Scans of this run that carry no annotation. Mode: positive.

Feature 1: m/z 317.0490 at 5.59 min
155.075[12.8], 157.139[12.8], 167.052[7.3], 169.022[6.7], 171.109[9.8], 173.007[7.9], 197.107[13.0], 199.042[19.5], 209.119[19.7], 211.190[9.9], 223.074[19.9], 225.056[7.8], 227.104[15.2], 228.099[12.0], 229.137[10.5], 237.048[8.6], 241.078[8.8], 243.107[18.8], 251.259[14.5], 253.111[7.1], 255.127[12.6], 257.078[6.9], 258.974[7.9], 263.038[15.2], 269.119[16.3], 270.213[9.7], 271.078[23.5], 273.068[8.2], 274.273[7.9], 281.090[22.2], 285.042[6.9], 287.140[7.5], 297.137[53.1], 298.225[13.8], 299.101[100.0], 300.080[13.7]

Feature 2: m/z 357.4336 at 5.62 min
133.061[23.2], 170.004[36.4], 186.977[32.8], 188.928[21.5], 192.033[24.6], 203.021[20.6], 223.967[24.4], 238.834[37.8], 240.022[40.4], 241.139[52.2], 243.084[24.7], 255.055[45.3], 258.140[47.4], 259.147[27.6], 261.130[47.4], 265.100[34.4], 270.969[22.4], 276.053[35.6], 278.994[26.0], 283.210[36.1], 296.178[26.2], 300.928[25.1], 303.678[32.2], 310.048[40.9], 316.116[20.9], 320.138[34.3], 322.211[30.6], 323.991[35.6], 324.902[34.9], 328.350[62.7], 338.218[42.2], 338.842[46.7], 339.026[100.0], 339.246[44.7], 339.882[24.0], 341.076[22.5]

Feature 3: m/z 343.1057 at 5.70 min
141.065[7.4], 147.065[8.3], 162.928[10.5], 165.066[6.7], 173.024[13.3], 192.975[6.1], 199.006[13.8], 209.021[7.0], 229.116[6.6], 234.959[9.8], 239.244[7.0], 243.119[14.1], 245.104[8.8], 250.897[7.1], 257.106[18.7], 268.179[8.4], 269.124[15.2], 272.116[9.5], 276.086[7.8], 279.129[6.8], 282.187[11.8], 285.304[14.6], 288.988[7.0], 294.999[7.0], 297.054[9.6], 298.027[10.4], 307.097[11.9], 308.885[8.6], 309.987[11.8], 311.172[25.0], 314.183[10.0], 318.991[9.8], 323.091[55.2], 324.176[8.5], 325.136[100.0], 326.208[8.3]

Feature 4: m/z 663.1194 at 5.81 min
312.134[19.3], 318.033[17.9], 330.994[14.3], 333.116[16.2], 342.999[61.9], 368.138[11.8], 373.164[17.1], 381.990[9.8], 385.193[9.7], 449.169[12.2], 461.064[9.8], 487.005[13.0], 488.054[12.1], 495.251[28.5], 495.993[12.5], 496.202[14.7], 503.022[10.6], 510.241[9.5], 523.397[10.6], 549.312[13.7], 551.281[100.0], 552.255[25.7], 585.092[12.8], 599.071[9.0], 607.262[69.9], 608.257[19.8], 611.066[11.6], 612.222[11.8], 613.053[23.3], 626.080[11.3], 633.019[12.6], 634.107[14.9], 643.200[24.9], 644.060[29.5], 645.141[15.8], 646.059[20.9]

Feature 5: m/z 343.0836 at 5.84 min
137.022[12.0], 157.106[18.1], 172.996[14.5], 185.116[13.3], 187.084[11.8], 192.894[18.9], 204.084[13.8], 215.051[11.8], 221.041[17.2], 221.991[15.1], 233.082[14.7], 237.104[19.1], 244.968[13.0], 256.112[22.3], 258.054[12.3], 261.224[20.8], 263.072[13.1], 268.159[11.8], 269.024[17.2], 271.153[20.1], 275.098[17.1], 285.137[26.4], 289.081[22.1], 293.069[15.9], 295.240[15.5], 305.196[17.3], 308.920[50.2], 313.109[19.8], 314.086[16.8], 315.028[13.8], 320.084[12.1], 323.058[100.0], 324.029[40.0], 325.119[82.7], 333.134[15.4], 335.959[12.3]

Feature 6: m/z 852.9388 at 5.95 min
380.255[3.0], 398.312[21.9], 399.335[7.1], 560.325[3.1], 706.423[100.0], 707.362[47.5], 708.465[8.6]

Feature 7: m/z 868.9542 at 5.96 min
380.259[6.2], 381.362[3.2], 398.292[67.7], 399.287[19.1], 400.376[2.5], 444.178[3.4], 517.192[2.1], 543.179[3.0], 561.480[2.3], 612.178[2.1], 652.522[4.6], 674.397[2.8], 688.290[2.7], 706.387[100.0], 707.430[51.5], 708.411[12.3], 720.260[4.4], 722.425[94.7], 723.394[23.4], 724.442[18.8], 769.335[2.8], 795.990[2.1], 803.028[2.9], 805.091[4.8], 808.180[2.1], 829.395[3.2], 830.160[3.8], 830.989[2.2], 831.282[2.2], 831.959[2.6], 832.743[2.6], 836.274[2.4], 848.186[3.3], 850.461[15.8], 850.803[3.3], 851.498[10.9]

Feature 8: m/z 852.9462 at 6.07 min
380.286[2.1], 398.285[22.0], 399.287[8.1], 500.321[2.2], 503.073[2.5], 560.356[4.3], 561.313[2.4], 706.430[100.0], 707.388[47.4], 708.416[8.9]

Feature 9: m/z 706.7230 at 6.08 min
355.142[3.0], 357.166[4.0], 380.290[5.3], 398.321[42.9], 399.280[7.7], 441.108[2.2], 560.322[100.0], 561.326[36.1], 562.385[6.7]

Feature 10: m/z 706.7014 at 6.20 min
298.021[2.8], 311.910[2.5], 331.121[2.3], 343.055[3.7], 344.094[4.3], 357.250[3.9], 359.195[2.6], 361.137[2.5], 371.147[5.4], 380.256[8.1], 381.282[3.6], 382.379[2.3], 385.213[3.2], 397.111[3.5], 398.310[39.6], 399.324[15.6], 528.139[2.3], 560.344[100.0], 561.292[37.5], 562.338[7.1], 613.835[2.9], 622.358[2.2], 646.121[2.6], 647.069[3.3], 655.355[2.6], 660.931[2.4], 669.078[2.7], 671.026[2.6], 676.173[3.6], 687.155[4.0], 688.016[4.8], 688.285[4.7], 688.865[3.0], 689.136[3.6], 697.178[3.4], 704.328[7.7]

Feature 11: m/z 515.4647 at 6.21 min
271.147[3.1], 317.085[27.7], 318.108[5.3], 329.081[18.1], 330.161[2.6], 344.055[4.2], 360.157[2.7], 370.075[3.3], 383.906[3.3], 387.170[100.0], 388.156[31.6], 389.212[8.7], 415.991[2.7], 427.172[9.7], 434.246[3.4], 437.025[2.5], 442.809[2.6], 445.174[30.8], 446.197[6.7], 447.238[2.9], 453.272[4.2], 457.206[27.9], 458.129[5.5], 458.343[3.8], 466.122[4.4], 467.160[3.2], 469.116[2.6], 486.056[5.9], 495.679[4.5], 496.238[7.0], 497.250[15.6], 498.026[2.7], 498.387[7.5], 498.945[3.8], 499.210[10.2], 505.051[2.9]

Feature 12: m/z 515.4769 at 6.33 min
317.084[7.6], 343.075[3.3], 353.999[3.0], 369.173[3.7], 372.004[4.8], 373.141[3.8], 374.030[4.1], 375.041[3.3], 387.169[100.0], 388.161[22.6], 389.228[3.7], 391.060[2.9], 403.145[4.2], 427.158[3.2], 431.171[3.3], 437.087[3.4], 445.200[12.2], 446.178[4.5], 447.125[4.0], 452.182[3.2], 456.868[3.8], 457.126[8.7], 458.148[4.7], 474.040[3.6], 480.297[4.3], 482.053[2.9], 484.194[4.6], 487.094[3.1], 496.150[11.6], 497.201[24.2], 498.194[26.5], 498.709[5.3], 499.162[18.0], 499.396[3.8], 506.678[3.5], 513.210[3.8]

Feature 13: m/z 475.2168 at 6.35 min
190.947[7.4], 241.047[9.9], 263.050[7.9], 267.156[13.9], 277.070[17.6], 285.179[7.1], 295.095[18.4], 296.134[10.9], 299.009[7.4], 301.046[7.8], 311.143[12.4], 329.190[17.2], 338.096[8.9], 341.111[12.1], 347.200[56.1], 348.187[15.1], 349.188[11.2], 351.161[8.4], 365.191[7.4], 395.175[8.2], 403.248[10.1], 409.198[7.3], 411.105[9.4], 417.123[9.3], 419.145[12.5], 421.274[19.8], 437.231[25.6], 438.269[16.2], 439.241[27.6], 440.313[7.2], 443.271[8.4], 454.912[7.6], 455.217[63.9], 456.191[15.2], 457.217[100.0], 458.235[40.1]

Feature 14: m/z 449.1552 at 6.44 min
221.053[13.8], 259.034[9.4], 260.074[23.4], 271.041[9.0], 275.073[15.1], 299.086[7.9], 306.179[7.0], 316.099[6.9], 329.072[18.0], 339.358[8.0], 368.060[8.0], 371.005[9.1], 372.091[6.8], 373.233[8.7], 376.019[7.4], 378.146[6.7], 380.051[11.4], 386.139[9.0], 389.041[10.8], 391.066[33.5], 392.097[20.8], 403.070[8.0], 409.024[8.6], 413.205[15.1], 416.259[19.4], 417.174[7.4], 420.135[7.8], 421.160[8.1], 422.147[7.5], 424.272[6.9], 429.317[14.6], 430.201[31.7], 431.159[100.0], 432.153[51.9], 433.125[12.4], 433.710[8.9]

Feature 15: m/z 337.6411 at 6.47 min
131.955[6.2], 133.086[5.8], 146.127[2.5], 149.036[7.1], 162.080[3.2], 173.114[3.2], 175.022[2.9], 189.081[5.2], 189.983[4.2], 203.023[4.9], 204.116[3.4], 206.995[38.0], 207.968[5.6], 212.003[2.8], 216.958[5.9], 221.047[12.7], 222.006[83.3], 223.060[7.6], 235.021[6.1], 248.959[3.6], 252.178[2.5], 255.084[4.6], 260.133[3.1], 276.783[3.8], 277.011[5.9], 282.186[2.8], 283.197[2.7], 291.160[9.7], 292.031[9.5], 301.186[3.0], 303.123[3.0], 304.999[5.1], 318.160[8.2], 319.060[100.0], 320.058[25.2], 322.058[4.5]

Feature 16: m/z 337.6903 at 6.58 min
103.115[10.7], 121.055[15.6], 123.143[10.9], 142.115[10.8], 149.100[8.6], 153.068[18.5], 190.093[12.3], 207.094[41.3], 208.084[10.0], 221.063[17.0], 221.931[46.1], 222.945[14.5], 226.053[13.5], 234.178[13.2], 235.022[11.2], 242.834[8.8], 243.928[16.3], 249.041[14.7], 250.068[13.1], 256.140[10.5], 272.959[8.5], 274.990[11.6], 279.048[21.2], 280.040[16.9], 281.240[10.1], 293.008[13.6], 297.053[13.6], 301.238[11.8], 303.122[10.8], 305.040[11.4], 307.980[9.4], 308.928[8.9], 318.205[37.0], 319.080[100.0], 320.096[28.8], 321.138[9.8]

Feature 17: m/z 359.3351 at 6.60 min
121.022[10.8], 151.089[9.9], 158.961[13.7], 185.053[20.2], 190.991[12.7], 203.096[18.4], 207.130[17.6], 215.196[9.9], 220.928[10.3], 223.009[19.5], 226.977[14.6], 231.098[12.5], 235.105[29.3], 239.043[9.7], 241.133[27.5], 246.210[17.5], 251.129[11.8], 259.243[15.9], 265.087[21.4], 267.053[9.8], 280.925[9.7], 295.150[20.1], 296.266[15.2], 297.119[18.6], 310.240[9.4], 313.130[14.7], 313.961[10.9], 316.137[11.7], 322.138[9.5], 323.082[39.1], 323.196[10.1], 325.057[11.4], 331.148[10.5], 338.135[10.1], 341.160[100.0], 342.185[55.9]

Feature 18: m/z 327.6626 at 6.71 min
149.042[3.7], 151.082[3.2], 159.062[6.2], 175.069[6.4], 183.082[2.1], 185.160[2.1], 197.110[2.8], 201.041[4.1], 207.096[2.7], 209.112[3.1], 217.058[6.8], 221.053[5.1], 225.088[2.3], 226.149[2.2], 227.117[2.1], 229.131[4.0], 237.166[4.2], 239.130[6.9], 241.044[3.4], 243.171[2.3], 253.107[5.0], 255.131[2.4], 263.140[40.7], 264.110[10.3], 265.093[7.2], 267.127[6.6], 271.056[8.1], 281.135[40.6], 282.160[12.8], 283.159[2.5], 291.087[5.6], 292.186[3.8], 299.151[5.8], 309.134[100.0], 310.140[23.3], 311.157[19.7]

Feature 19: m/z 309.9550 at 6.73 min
149.074[3.8], 171.016[4.2], 181.082[2.9], 185.122[2.7], 187.123[2.8], 195.140[2.7], 197.076[6.3], 197.897[2.3], 207.035[11.5], 209.096[15.7], 211.049[5.6], 221.132[8.8], 222.001[2.3], 223.061[3.6], 227.063[5.1], 229.236[2.5], 235.051[3.1], 237.103[3.4], 239.066[4.8], 241.099[3.2], 249.167[8.0], 251.201[3.9], 253.077[7.3], 263.118[100.0], 264.117[20.6], 265.143[19.0], 267.099[9.8], 268.099[3.0], 273.123[2.2], 279.141[2.8], 281.154[10.7], 282.159[4.7], 291.061[29.1], 292.098[3.5], 293.167[5.2], 295.128[2.2]

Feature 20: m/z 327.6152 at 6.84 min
145.078[4.6], 159.119[5.0], 173.124[3.9], 185.075[4.3], 198.056[3.9], 201.041[4.9], 203.029[3.7], 207.126[8.6], 209.069[4.3], 211.056[5.4], 213.093[8.1], 215.117[5.7], 223.125[4.4], 224.098[4.8], 225.127[7.3], 227.105[9.8], 229.127[5.5], 237.134[4.3], 239.069[9.2], 241.070[7.8], 249.048[5.5], 253.090[6.8], 254.993[4.8], 263.161[33.5], 265.188[7.4], 267.126[11.9], 271.112[8.5], 273.112[5.0], 281.167[43.2], 282.179[6.4], 291.103[19.6], 299.048[4.4], 308.155[3.6], 309.124[100.0], 310.132[12.2], 311.154[8.1]

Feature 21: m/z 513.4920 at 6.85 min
317.085[21.8], 318.111[3.4], 329.140[4.6], 387.159[100.0], 388.135[21.7], 389.150[4.5], 443.190[11.3], 444.147[2.2], 455.151[5.5], 495.261[4.1]

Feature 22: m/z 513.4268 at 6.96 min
317.073[22.0], 318.179[4.9], 329.178[5.7], 352.086[3.1], 354.175[4.0], 367.171[3.1], 369.124[7.8], 385.095[3.3], 387.152[100.0], 388.227[19.9], 389.141[3.7], 403.195[10.1], 404.088[3.1], 404.269[3.5], 412.304[3.3], 428.991[3.8], 443.073[6.0], 449.225[4.5], 454.180[4.2], 455.205[11.6], 456.171[3.5], 458.179[3.2], 467.166[5.6], 468.157[5.3], 468.992[3.3], 469.297[4.9], 477.159[6.5], 478.117[5.7], 478.914[4.4], 483.222[3.4], 483.835[3.1], 485.213[3.3], 494.178[22.1], 495.172[27.3], 496.229[15.5], 497.227[13.0]

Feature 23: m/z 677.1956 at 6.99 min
251.023[5.1], 266.103[16.9], 267.129[2.1], 272.127[3.9], 294.088[94.2], 295.077[13.2], 300.061[6.8], 301.084[2.2], 302.072[3.9], 311.080[5.3], 312.062[8.1], 313.161[2.1], 329.164[5.2], 358.031[2.1], 376.028[5.7], 383.159[2.7], 411.141[100.0], 412.154[23.9], 417.185[2.5], 492.999[2.2], 595.083[31.3], 596.119[9.0], 613.129[3.5], 639.275[2.1], 657.165[2.1], 658.229[2.1], 659.046[10.4]

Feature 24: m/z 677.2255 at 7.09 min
233.063[3.1], 251.104[4.2], 266.093[16.2], 267.141[2.6], 272.029[4.9], 282.217[2.7], 294.080[100.0], 295.120[13.8], 300.002[6.3], 300.960[4.0], 312.103[9.9], 333.198[6.3], 346.122[3.7], 355.169[4.4], 376.014[6.6], 384.072[6.2], 399.149[3.1], 400.135[2.5], 411.161[64.6], 412.126[13.2], 413.197[2.5], 417.168[4.9], 429.131[4.1], 493.004[7.8], 548.262[2.5], 577.070[5.4], 595.121[40.8], 596.085[11.7], 612.904[3.8], 614.002[5.1], 633.147[3.8], 657.244[3.9], 657.932[4.0], 658.730[5.4], 659.105[29.3], 660.046[4.7]

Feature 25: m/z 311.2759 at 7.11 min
157.055[9.1], 159.151[5.9], 169.078[14.1], 171.055[10.1], 183.128[12.5], 184.041[5.9], 185.123[7.4], 195.067[12.9], 197.041[17.2], 209.139[26.1], 210.143[11.1], 211.092[19.6], 213.091[9.6], 215.081[7.7], 223.109[27.3], 224.019[8.1], 225.121[55.5], 226.147[12.6], 227.088[10.6], 228.138[6.3], 237.047[15.1], 238.217[6.6], 241.048[11.4], 249.139[10.5], 251.095[28.4], 253.119[14.0], 255.081[21.8], 263.110[30.0], 265.162[100.0], 266.202[9.8], 269.095[10.2], 275.206[17.6], 283.159[10.5], 291.137[23.5], 293.147[80.3], 294.117[24.5]

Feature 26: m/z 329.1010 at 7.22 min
143.138[2.7], 159.075[3.0], 169.060[2.7], 171.135[3.4], 173.132[2.3], 185.084[2.6], 197.168[2.5], 199.142[3.4], 209.130[4.3], 211.085[4.3], 215.116[3.7], 223.112[3.9], 225.110[12.8], 226.122[2.5], 227.138[3.3], 229.111[3.9], 231.071[2.4], 237.114[4.5], 241.102[3.3], 243.123[3.4], 251.188[4.6], 255.112[12.0], 265.108[22.8], 266.126[5.4], 267.165[4.7], 269.162[9.0], 275.121[3.8], 281.160[2.8], 283.127[19.7], 284.100[4.3], 293.128[23.8], 301.252[3.0], 309.112[8.9], 310.181[4.1], 311.149[100.0], 312.120[12.5]

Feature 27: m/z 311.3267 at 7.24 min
131.124[6.6], 133.118[6.1], 145.101[5.0], 169.148[11.5], 171.069[12.4], 183.091[12.7], 184.104[8.6], 185.075[5.3], 195.109[12.5], 197.139[9.1], 199.122[7.6], 201.086[6.8], 209.104[28.1], 211.092[11.4], 213.162[9.7], 215.078[4.8], 223.104[19.7], 225.089[52.3], 226.143[37.7], 227.134[15.3], 229.183[9.3], 237.166[12.5], 239.143[9.9], 241.081[11.2], 249.085[9.6], 251.146[29.5], 255.078[17.9], 265.138[100.0], 266.176[19.7], 267.124[8.0], 269.196[8.0], 275.131[17.2], 283.143[21.9], 291.131[13.3], 293.155[87.1], 294.145[13.5]

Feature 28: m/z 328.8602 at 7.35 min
143.108[8.1], 145.104[6.9], 175.101[6.3], 185.092[6.8], 187.143[7.5], 197.123[6.7], 199.115[10.1], 201.110[7.1], 209.133[8.4], 211.099[11.8], 213.033[8.6], 217.157[7.4], 223.119[12.4], 225.131[15.2], 227.114[13.5], 229.101[8.9], 237.115[8.9], 239.145[6.5], 241.089[7.9], 243.120[11.8], 251.169[8.7], 253.111[8.7], 255.154[14.1], 263.150[17.4], 265.172[33.6], 267.145[14.0], 269.135[11.2], 275.067[7.4], 281.130[15.0], 283.148[30.2], 291.106[15.5], 293.142[36.5], 299.190[9.7], 309.126[93.4], 310.140[15.9], 311.132[100.0]

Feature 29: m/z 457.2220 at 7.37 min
173.077[2.9], 199.126[3.6], 211.116[5.9], 213.092[6.7], 225.116[4.5], 227.075[3.4], 237.126[2.8], 239.123[2.8], 241.161[5.7], 249.100[3.2], 251.139[9.4], 265.124[5.8], 267.147[26.3], 268.112[8.0], 269.144[28.0], 270.135[5.0], 293.167[8.2], 295.165[11.8], 296.179[4.1], 307.119[4.4], 309.180[7.9], 319.178[3.6], 321.155[5.2], 325.080[3.2], 347.217[4.3], 349.214[3.4], 363.205[5.1], 365.176[4.4], 403.264[8.5], 419.238[2.7], 421.244[9.9], 422.293[4.4], 437.223[10.4], 438.177[3.3], 439.224[100.0], 440.209[26.0]

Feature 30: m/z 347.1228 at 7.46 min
147.113[3.6], 171.114[3.7], 173.176[4.7], 197.057[3.1], 201.129[8.5], 203.127[3.3], 211.117[8.4], 215.098[2.9], 225.200[4.3], 227.080[3.9], 229.118[5.2], 231.111[8.3], 239.106[7.6], 241.149[3.6], 251.108[3.3], 255.080[5.4], 257.116[100.0], 258.123[13.8], 265.154[4.4], 267.146[2.8], 269.127[7.6], 275.153[8.5], 276.112[3.1], 283.141[6.1], 285.157[2.8], 293.143[5.8], 294.115[4.8], 299.149[2.7], 301.071[3.0], 309.223[4.3], 311.150[59.7], 312.099[12.2], 327.171[6.0], 328.770[3.2], 329.130[51.4], 330.112[7.4]

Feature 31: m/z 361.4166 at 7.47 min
159.072[9.6], 173.150[9.2], 197.130[5.7], 198.995[5.0], 201.114[5.3], 209.037[7.0], 211.177[8.1], 215.062[7.7], 225.054[5.2], 241.106[6.7], 243.017[8.3], 251.110[12.8], 255.136[4.8], 257.120[4.9], 258.159[4.4], 261.087[16.1], 262.135[5.5], 269.086[10.4], 279.115[58.0], 280.165[8.1], 281.113[5.3], 283.110[4.8], 284.053[4.3], 289.005[5.6], 297.144[71.1], 298.150[16.9], 299.079[9.5], 307.118[25.2], 325.135[56.0], 326.071[13.1], 326.266[5.8], 327.130[7.2], 342.204[12.6], 342.762[4.2], 343.128[100.0], 344.144[20.0]

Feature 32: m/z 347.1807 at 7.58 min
173.162[4.3], 179.143[2.6], 197.085[2.3], 201.062[5.3], 211.099[7.7], 213.140[3.3], 225.137[2.9], 227.172[5.1], 229.181[4.1], 230.091[2.4], 231.173[12.1], 232.146[2.5], 239.126[9.6], 241.097[2.9], 249.108[3.1], 251.168[2.9], 255.118[6.2], 257.139[100.0], 258.145[11.2], 265.130[5.5], 269.136[5.2], 273.065[2.8], 275.086[7.8], 283.195[4.8], 285.181[4.6], 291.168[2.5], 293.196[8.1], 294.158[2.6], 299.174[2.7], 309.123[8.8], 311.159[71.2], 312.193[9.4], 327.172[36.1], 328.112[6.2], 329.148[72.4], 330.159[10.6]

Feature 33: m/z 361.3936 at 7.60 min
121.056[6.0], 159.158[9.9], 171.064[4.8], 177.085[8.2], 187.100[7.4], 199.140[7.2], 203.072[4.8], 209.186[6.9], 215.032[5.1], 218.165[6.4], 223.089[5.7], 225.032[6.7], 237.141[5.0], 241.055[13.4], 243.153[5.7], 245.146[6.4], 251.059[10.4], 261.086[9.2], 265.157[7.8], 269.096[7.2], 272.114[8.3], 279.238[12.9], 287.145[8.5], 289.267[6.4], 297.099[48.1], 297.229[5.8], 298.124[10.1], 307.148[8.2], 314.034[4.9], 315.177[12.3], 325.113[39.8], 332.114[6.3], 333.160[8.7], 342.124[18.9], 343.086[100.0], 345.120[6.8]

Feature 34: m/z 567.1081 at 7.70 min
273.063[2.3], 277.051[2.9], 513.059[4.9], 529.107[3.3], 530.169[2.2], 531.072[21.2], 532.113[8.7], 547.170[5.3], 548.208[4.4], 549.069[100.0], 550.039[30.1]

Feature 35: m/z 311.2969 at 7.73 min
107.089[6.8], 157.047[10.3], 184.042[7.8], 185.042[12.3], 197.014[8.1], 201.048[11.4], 209.057[30.0], 210.148[11.0], 211.103[15.7], 213.145[12.4], 215.109[7.2], 223.106[32.9], 224.097[9.7], 225.095[36.9], 226.128[22.0], 227.147[11.5], 237.112[15.9], 239.169[11.7], 241.128[12.9], 249.201[10.4], 251.124[24.7], 253.063[8.6], 255.096[17.3], 263.081[16.7], 265.144[75.7], 266.113[15.3], 267.124[13.6], 269.115[27.2], 273.080[6.8], 275.076[15.2], 281.093[8.4], 283.178[11.4], 291.122[28.3], 292.081[10.1], 293.094[100.0], 294.106[13.6]

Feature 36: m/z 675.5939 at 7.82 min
197.161[6.2], 198.053[4.8], 205.116[4.1], 210.981[5.1], 221.092[7.6], 223.027[5.2], 224.265[4.0], 225.152[5.8], 226.119[7.3], 228.116[5.6], 235.081[4.3], 239.241[3.7], 255.166[8.2], 265.026[5.4], 265.257[10.6], 275.101[6.8], 283.112[25.7], 284.263[9.1], 293.241[9.7], 294.146[12.9], 311.149[100.0], 312.195[21.7], 328.879[5.8], 329.172[47.4], 412.147[4.0], 594.285[4.5], 602.804[6.6], 621.251[6.0], 627.116[3.8], 639.339[3.7], 640.277[6.6], 656.946[23.8], 657.357[10.5], 657.872[10.2], 658.040[7.9], 658.313[5.3]

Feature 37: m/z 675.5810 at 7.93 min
199.130[6.5], 209.137[10.3], 213.174[6.8], 227.100[5.8], 251.122[6.5], 255.162[9.6], 265.150[20.5], 269.175[7.7], 283.155[26.9], 293.175[20.5], 294.099[26.0], 300.096[7.4], 311.175[100.0], 312.108[15.2], 327.087[9.6], 329.192[63.5], 367.108[5.7], 411.207[10.8], 415.076[10.3], 509.113[5.9], 593.101[8.6], 609.200[6.8], 611.072[26.7], 630.042[7.3], 637.249[8.6], 638.238[9.5], 639.377[24.7], 640.267[15.3], 655.144[8.6], 656.146[11.5], 656.323[7.8], 656.812[14.1], 657.041[23.9], 657.278[31.6], 658.234[26.1], 659.011[6.2]

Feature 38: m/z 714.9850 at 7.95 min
241.015[4.4], 333.162[9.5], 337.155[2.9], 349.120[6.3], 350.115[3.0], 351.087[8.7], 365.044[3.6], 366.009[4.4], 367.110[89.0], 368.096[18.5], 369.162[100.0], 389.085[2.9], 403.136[7.7], 423.750[2.8], 585.133[3.4], 586.143[3.0], 589.089[5.4], 596.092[4.3], 602.102[4.0], 634.083[6.8], 634.964[3.1], 643.397[4.6], 650.286[2.8], 651.119[9.5], 652.226[4.0], 654.163[3.4], 669.249[5.7], 677.939[5.7], 686.116[2.9], 694.199[4.4], 695.251[17.3], 696.280[28.9], 697.135[18.5], 697.310[3.3], 697.518[2.9], 698.255[3.3]

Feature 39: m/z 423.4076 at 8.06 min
146.063[21.7], 215.240[19.1], 220.990[9.4], 228.178[14.3], 251.208[18.7], 252.084[11.4], 267.145[10.8], 277.096[21.8], 277.329[22.4], 278.078[12.0], 279.180[14.7], 295.093[69.7], 296.203[22.9], 306.180[23.7], 308.960[9.7], 311.241[29.4], 313.022[10.8], 319.147[20.8], 320.084[24.2], 324.304[37.1], 325.178[15.5], 327.147[13.1], 342.392[20.7], 351.037[36.9], 363.241[9.7], 364.678[11.6], 365.178[9.7], 369.225[27.2], 394.991[13.2], 400.866[13.6], 401.807[9.6], 405.116[100.0], 405.257[27.9], 405.807[20.3], 406.300[32.9], 407.159[73.5]

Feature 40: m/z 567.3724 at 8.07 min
531.091[18.7], 532.078[7.1], 549.086[100.0], 550.047[40.9], 551.062[3.9]

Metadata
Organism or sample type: Fungi
Acquired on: amaZon X
Preparation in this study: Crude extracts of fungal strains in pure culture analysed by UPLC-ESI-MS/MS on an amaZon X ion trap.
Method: UPLC-ESI-MS/MS, amaZon X
Material: crude extract of pure fungal culture
Setting: root endosphere isolate
Title: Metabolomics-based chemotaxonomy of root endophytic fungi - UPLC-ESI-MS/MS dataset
